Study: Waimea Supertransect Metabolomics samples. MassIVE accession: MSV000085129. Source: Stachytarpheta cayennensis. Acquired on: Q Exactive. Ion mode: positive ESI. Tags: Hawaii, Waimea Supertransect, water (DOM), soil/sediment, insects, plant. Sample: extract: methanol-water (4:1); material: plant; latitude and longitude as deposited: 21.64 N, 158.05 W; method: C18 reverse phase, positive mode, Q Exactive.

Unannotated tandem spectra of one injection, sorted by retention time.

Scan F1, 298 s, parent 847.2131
435.105|89
391.115|100
229.047|40
192.074|4
191.071|6
177.056|4

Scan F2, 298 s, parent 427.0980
409.090|25
395.074|42
377.065|57
349.070|35
345.040|27
317.044|33
289.050|33
261.054|22
207.065|29
205.049|100
193.050|70
173.023|26
161.023|56
133.028|28

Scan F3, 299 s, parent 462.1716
207.065|100
193.049|28
175.039|30
147.044|11

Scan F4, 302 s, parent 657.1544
657.155|25
613.168|9
451.099|58
407.110|15
246.050|45
245.042|100
243.027|12
231.062|16
229.047|23
208.069|12
207.065|26
202.060|18
193.049|18
149.060|29

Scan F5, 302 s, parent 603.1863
365.102|21
347.091|16
337.107|14
333.076|12
305.081|13
289.085|7
287.070|6
277.086|9
207.065|8
193.050|6
192.078|11
191.070|100
175.039|6
159.044|15

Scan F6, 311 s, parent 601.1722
396.121|14
364.094|31
363.085|12
337.107|11
335.091|18
331.061|10
307.097|10
303.066|10
275.070|9
206.057|11
205.049|17
191.070|100
190.062|17
159.044|21

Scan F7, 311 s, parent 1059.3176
615.182|23
571.194|76
539.168|7
467.130|12
435.105|100
409.125|14
364.127|23
349.103|5
231.063|11
230.056|6
229.047|83
228.040|10
204.076|5
203.068|24

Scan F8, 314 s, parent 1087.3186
599.179|11
598.174|9
597.173|6
467.131|100
437.121|14
436.112|5
435.104|25
423.141|9
419.109|6
391.115|11
379.151|4
231.063|29
229.047|12
199.037|9

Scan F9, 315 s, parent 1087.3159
832.744|3
797.148|3
599.179|4
598.176|5
467.131|100
437.118|16
435.105|25
423.141|11
391.113|9
231.063|78
229.047|29
213.052|4
203.067|5
199.036|18

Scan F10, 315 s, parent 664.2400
395.113|6
364.094|10
363.085|19
337.107|46
335.092|7
309.112|26
277.086|5
207.065|100
205.050|9
193.050|29
191.070|10
190.063|6
175.039|34
147.044|10

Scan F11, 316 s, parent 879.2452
467.131|100
435.105|17
423.141|12
391.113|6
379.150|6
229.047|48

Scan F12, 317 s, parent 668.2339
381.097|10
363.086|100
353.102|3
335.091|4
331.060|8
303.065|31
275.070|3
207.065|12
193.049|4
175.039|3

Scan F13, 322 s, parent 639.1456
595.158|3
433.090|12
390.108|6
366.105|11
365.102|6
229.047|100
228.039|91
227.031|60
208.069|5
207.065|8
192.074|3
191.070|7
178.059|3
177.055|8

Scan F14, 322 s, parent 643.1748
437.120|48
436.112|14
435.105|33
419.110|13
391.116|6
310.114|11
309.111|11
231.063|100
229.047|33
207.065|11
203.068|12
200.044|7
199.036|29
149.059|6

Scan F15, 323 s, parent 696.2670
395.112|4
381.096|7
363.086|14
337.273|3
303.065|4
263.237|5
245.226|5
207.065|100
193.049|19
175.039|23
147.044|7

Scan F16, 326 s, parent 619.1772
395.113|4
381.095|7
363.086|10
335.091|4
331.060|4
303.065|6
301.001|5
207.065|100
205.050|3
193.049|32
191.070|8
175.039|37
147.044|13
104.107|5

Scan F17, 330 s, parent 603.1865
603.185|7
397.128|11
365.102|39
337.106|11
333.076|11
305.081|14
289.086|21
277.085|7
207.065|14
191.070|100
189.055|17
179.070|8
175.039|6
159.044|32

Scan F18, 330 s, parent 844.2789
381.099|6
365.101|20
363.086|17
347.093|6
335.090|7
303.066|6
207.065|100
193.049|23
191.070|18
179.071|5
177.054|11
175.039|23
149.060|7
147.044|8

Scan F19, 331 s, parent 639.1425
434.097|22
433.089|24
375.084|7
366.105|9
365.102|6
229.047|100
228.039|76
227.031|59
207.065|6
192.073|6
191.070|14
178.058|7
177.055|17
149.060|6

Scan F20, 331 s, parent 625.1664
625.167|23
607.164|5
581.174|4
563.168|3
549.154|3
419.112|3
401.099|100
229.048|13
208.069|6
207.065|14
197.021|5
193.050|6
175.039|4

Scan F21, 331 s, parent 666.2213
379.081|3
335.091|4
207.065|100
205.050|28
193.050|22
175.039|26
147.044|10

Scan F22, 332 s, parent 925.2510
435.107|4
278.076|3
260.065|100
245.042|15
244.034|3
229.047|83
228.039|6

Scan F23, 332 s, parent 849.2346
641.164|15
437.121|22
436.110|5
435.105|72
391.115|5
231.063|39
230.055|28
229.047|100
228.039|9
227.032|5
199.037|8

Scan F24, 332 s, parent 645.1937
645.195|38
617.200|100
585.173|14
410.132|22
379.115|21
378.107|9
260.065|70
245.042|9
231.063|45
229.047|71
228.039|8
202.060|23
201.052|65
174.065|19

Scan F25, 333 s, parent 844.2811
381.098|5
365.101|22
363.087|16
337.107|10
303.065|6
209.081|34
207.065|100
193.050|25
191.070|96
177.055|84
175.039|18
159.044|11
149.060|23
147.044|7

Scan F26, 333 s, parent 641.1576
641.163|8
437.120|11
435.105|33
230.055|67
229.047|100
207.065|4

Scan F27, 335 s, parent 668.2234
363.086|5
207.065|100
193.049|18
175.039|19
147.044|5

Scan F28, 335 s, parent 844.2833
397.129|8
365.102|41
363.086|13
347.090|7
337.106|7
333.075|10
305.082|8
209.081|9
207.065|100
193.050|22
191.070|42
177.055|20
175.039|20
149.060|15

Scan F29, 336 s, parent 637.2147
396.115|4
364.089|4
208.068|51
207.065|100
194.053|9
193.049|19
176.042|9
175.039|24
147.044|7

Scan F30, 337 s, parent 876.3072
381.096|4
365.101|6
363.086|12
209.081|32
207.065|100
193.050|17
191.070|48
177.055|70
175.039|18
159.044|5
149.060|24
147.044|6

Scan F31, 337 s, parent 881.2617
881.265|9
673.187|18
629.204|7
436.111|8
435.105|10
391.118|4
261.073|10
260.066|5
259.057|64
231.064|4
230.055|76
229.047|100
217.085|4
203.067|6

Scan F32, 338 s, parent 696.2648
363.086|5
207.065|100
193.050|26
175.039|26
147.044|8

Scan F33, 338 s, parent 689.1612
689.163|100
657.136|10
635.361|6
627.143|5
595.020|5
554.332|5
528.374|4
452.089|11
451.075|13
276.039|23
245.021|9

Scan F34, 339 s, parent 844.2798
397.128|5
395.112|11
365.102|36
363.085|6
337.106|7
305.081|5
209.081|46
207.065|50
193.049|13
191.070|100
177.055|96
175.039|13
159.044|9
149.060|29

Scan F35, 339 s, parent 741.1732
673.189|100
641.160|5
436.110|6
435.105|19
391.117|5
260.065|29
230.055|15
229.069|4
229.047|52
216.077|3

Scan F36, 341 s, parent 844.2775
397.127|11
395.113|17
365.101|56
363.085|15
337.107|10
305.080|12
209.081|28
207.065|87
193.050|19
191.070|100
177.055|67
175.039|25
159.044|10
149.060|21

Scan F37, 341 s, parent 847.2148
803.233|7
641.163|12
437.120|12
435.105|32
433.088|7
390.105|20
335.091|6
231.062|8
230.055|51
229.047|100
228.039|29
227.032|15
207.066|14
191.070|12

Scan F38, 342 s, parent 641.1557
641.162|11
437.122|13
435.104|29
354.106|4
230.055|60
229.047|100
228.039|5
208.069|10
207.065|27
194.053|4
193.050|6
179.070|3
176.042|4
175.039|8

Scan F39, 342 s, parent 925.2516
660.312|4
649.602|4
481.108|4
467.130|4
451.098|4
435.102|6
260.066|100
259.058|5
245.042|42
244.035|6
229.047|98
228.040|6
201.052|4
116.875|4

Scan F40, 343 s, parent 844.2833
395.112|10
365.102|45
363.086|14
347.091|10
337.106|11
305.081|14
209.081|27
207.065|100
193.050|26
191.070|74
177.055|59
175.039|25
149.060|25
147.044|10

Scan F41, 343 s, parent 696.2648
363.086|6
207.065|100
193.050|22
175.039|24
147.044|7

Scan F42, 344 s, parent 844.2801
397.129|11
395.114|8
365.102|63
363.086|14
337.106|9
305.081|9
209.081|10
207.065|100
193.049|16
191.070|56
177.055|30
175.039|20
149.060|10
147.044|9

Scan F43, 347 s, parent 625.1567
625.165|9
607.156|15
549.149|5
537.113|11
493.126|7
435.103|11
419.109|9
401.149|7
401.099|100
389.099|6
388.092|10
232.034|11
229.047|33
172.013|25

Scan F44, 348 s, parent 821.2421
777.255|8
641.162|24
581.187|5
533.087|5
437.120|16
436.112|7
435.106|44
409.125|31
230.055|66
229.047|100
205.084|10
204.076|5
203.068|65
102.076|4

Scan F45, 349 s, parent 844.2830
397.126|7
365.102|41
363.086|11
337.107|8
305.081|6
209.082|20
208.069|10
207.065|100
193.050|19
191.070|55
177.055|40
175.039|22
149.060|13
147.044|6

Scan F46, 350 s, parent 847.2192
803.227|20
641.161|8
551.169|7
437.121|7
435.105|66
433.089|5
390.107|18
231.062|12
230.055|23
229.070|5
229.047|100
228.039|14
227.033|4
207.065|5

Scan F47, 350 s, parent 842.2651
395.112|11
381.096|6
363.086|11
335.092|4
303.064|4
207.065|100
193.050|20
175.039|24
165.054|3
147.044|8

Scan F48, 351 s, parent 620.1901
499.137|4
397.090|4
208.068|12
207.065|39
205.050|11
194.054|4
193.050|11
191.070|100
191.034|4
175.039|11
173.023|10
159.044|14
147.044|4

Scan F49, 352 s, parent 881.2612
673.193|23
629.196|7
510.447|6
436.114|11
435.100|12
423.139|5
259.057|44
230.055|51
229.047|100
187.890|5
141.888|5
106.141|5
103.079|5

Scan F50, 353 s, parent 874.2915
490.287|4
381.098|7
363.086|23
335.092|5
303.065|6
207.065|100
193.050|23
175.039|17
165.054|3
147.044|6
91.953|3

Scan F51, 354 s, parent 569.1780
569.178|100
541.186|7
410.233|5
388.092|14
362.111|11
274.023|4
266.978|4
84.876|4

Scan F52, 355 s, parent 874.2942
381.097|8
363.086|20
335.091|7
331.058|4
303.064|5
207.065|100
193.050|17
175.039|21
147.044|8

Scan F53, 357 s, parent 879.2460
879.241|9
591.187|4
542.002|4
467.132|18
437.119|4
436.114|6
435.105|11
423.142|9
391.116|4
260.063|5
259.058|100
230.055|68
229.047|99
200.941|3

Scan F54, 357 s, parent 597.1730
597.173|35
579.160|8
565.144|9
553.183|95
391.114|6
389.100|52
388.092|100
387.083|3
329.079|6
231.063|26
213.051|4
203.068|36
200.045|7
199.036|15

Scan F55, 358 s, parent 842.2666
395.112|9
381.097|8
363.086|13
335.091|5
303.064|3
207.065|100
193.050|20
175.039|22
147.044|7

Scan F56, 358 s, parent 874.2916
381.097|3
363.086|13
207.065|100
193.050|17
175.039|18
147.044|6

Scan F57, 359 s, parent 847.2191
641.161|7
437.119|6
435.105|55
231.062|8
230.055|32
229.047|100
228.039|11
227.032|3

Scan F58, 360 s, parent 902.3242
363.084|8
207.065|100
193.050|18
179.070|3
175.039|22
147.044|7

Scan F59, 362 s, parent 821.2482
668.039|3
592.330|3
583.156|4
435.104|11
409.126|29
390.103|4
381.131|7
230.054|7
229.047|23
204.076|13
203.068|100
175.073|4
145.063|7
106.128|3

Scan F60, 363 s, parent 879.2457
879.235|9
673.184|8
672.183|7
467.130|10
452.442|4
436.114|10
435.105|9
361.318|5
259.058|64
230.076|6
230.055|73
229.047|100
227.032|5
132.857|4

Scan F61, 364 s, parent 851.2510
826.693|3
664.095|3
646.186|3
437.121|15
309.181|4
309.150|4
260.066|5
231.063|100
230.055|3
229.047|30
213.052|7
203.068|8
201.052|4
199.037|29

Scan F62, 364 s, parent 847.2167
641.161|11
437.122|5
435.104|64
276.124|8
231.063|13
230.055|18
229.047|100
228.039|8
227.035|4
207.065|9
178.058|4
177.055|7
149.060|4
135.929|3

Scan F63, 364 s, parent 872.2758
363.086|7
207.065|100
205.049|7
193.050|18
175.039|18
147.044|6

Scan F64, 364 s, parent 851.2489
437.119|13
260.067|10
231.086|6
231.063|100
229.048|29
203.068|8
201.052|7
199.036|22

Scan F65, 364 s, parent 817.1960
438.158|5
390.073|7
363.087|8
336.098|4
323.789|4
309.145|6
208.068|40
207.065|100
194.053|5
193.050|19
175.039|24
149.060|14
147.045|6
98.006|4

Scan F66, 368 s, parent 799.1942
593.138|4
433.091|4
389.099|100
229.047|21
228.039|22
227.031|14
207.064|6

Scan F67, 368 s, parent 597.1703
597.164|13
553.184|100
432.496|5
391.113|12
292.339|4
291.100|7
290.186|4
155.902|4
106.970|4

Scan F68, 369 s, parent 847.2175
769.531|3
641.162|17
437.120|18
436.109|4
435.106|33
230.055|66
229.047|100
207.066|6
192.071|3

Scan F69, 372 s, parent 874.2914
363.086|8
207.065|100
193.049|15
175.039|18
147.044|5

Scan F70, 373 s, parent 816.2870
588.468|3
401.096|4
369.132|6
363.085|8
305.082|4
303.065|4
277.086|5
207.065|100
193.049|21
181.086|5
175.038|19
149.060|24
147.044|7
121.065|7

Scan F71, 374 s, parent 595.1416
551.166|8
433.995|6
389.098|100
388.092|53
193.049|7
185.949|5
86.064|4
80.105|4

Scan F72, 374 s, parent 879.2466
879.248|9
467.132|4
435.105|26
391.116|6
260.065|51
247.057|3
245.042|5
230.055|31
229.047|100
228.039|5

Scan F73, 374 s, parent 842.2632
363.086|12
207.065|100
193.050|17
175.039|17
147.044|6

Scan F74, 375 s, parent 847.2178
760.461|5
757.110|5
750.986|5
641.169|11
468.916|5
437.122|15
435.105|31
433.090|9
411.773|5
230.055|69
229.047|100
207.065|12
166.960|4
90.941|5

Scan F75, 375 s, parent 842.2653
395.111|4
363.087|7
207.065|100
193.050|20
175.039|19
147.044|5

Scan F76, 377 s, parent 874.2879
381.098|5
363.086|14
335.093|3
303.065|4
207.065|100
193.050|18
175.039|22
147.044|7

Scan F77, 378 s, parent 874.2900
381.096|4
363.086|12
207.065|100
193.049|18
175.039|18
147.044|6

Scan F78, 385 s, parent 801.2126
595.157|100
595.065|7
563.131|14
551.167|39
496.956|4
388.091|6
229.048|4
220.748|4
99.952|4

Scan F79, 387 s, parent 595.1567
595.158|16
389.098|53
388.092|100
297.912|4
243.756|4
238.935|4

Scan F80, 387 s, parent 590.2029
565.735|7
555.163|18
541.147|21
523.139|31
509.125|31
491.112|21
463.119|17
367.117|62
366.109|100
365.103|11
329.964|7
309.159|11
309.127|8

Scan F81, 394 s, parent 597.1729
597.172|32
565.142|8
531.379|4
391.115|18
390.108|13
360.087|4
331.094|100
312.987|4
309.147|6
309.112|4
290.091|7
230.054|4
163.838|3
156.968|3

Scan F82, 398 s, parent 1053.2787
641.161|14
437.119|21
435.104|44
390.408|7
309.154|12
230.055|64
229.047|100
186.802|7
116.148|6

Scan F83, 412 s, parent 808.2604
379.117|100
378.110|15
347.091|38
323.090|8
320.104|19
319.096|19
207.065|18
193.050|11
175.039|12
147.044|6

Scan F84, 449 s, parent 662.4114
209.081|100
195.065|22
177.055|29
149.060|8

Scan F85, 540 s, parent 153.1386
153.139|100
140.975|2
135.970|3
118.967|1
117.960|6
112.087|1
112.018|5
101.012|3
100.015|2
98.008|3
96.081|1
89.003|13
88.005|1
79.997|2

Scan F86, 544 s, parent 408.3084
266.172|31
250.177|100
248.162|8
221.175|27
206.152|12
192.136|18
178.120|17
164.105|15
150.089|15
136.073|15
122.058|11
108.042|8
94.027|29
81.019|87

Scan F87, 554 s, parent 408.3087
266.172|19
250.178|100
248.163|9
236.163|9
221.175|27
206.152|14
192.136|12
178.120|19
164.106|16
150.089|13
136.074|12
108.042|8
94.027|37
81.019|97

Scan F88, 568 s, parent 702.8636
430.917|3
362.926|16
294.941|4
226.951|100
158.964|61
90.977|45

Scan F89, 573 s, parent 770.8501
430.916|8
362.927|16
294.940|6
226.951|100
158.964|55
90.977|47

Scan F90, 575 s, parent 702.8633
430.914|3
362.926|16
226.951|100
158.964|57
90.977|42

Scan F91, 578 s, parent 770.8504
430.914|7
362.926|17
294.938|3
226.951|100
158.964|58
90.977|46
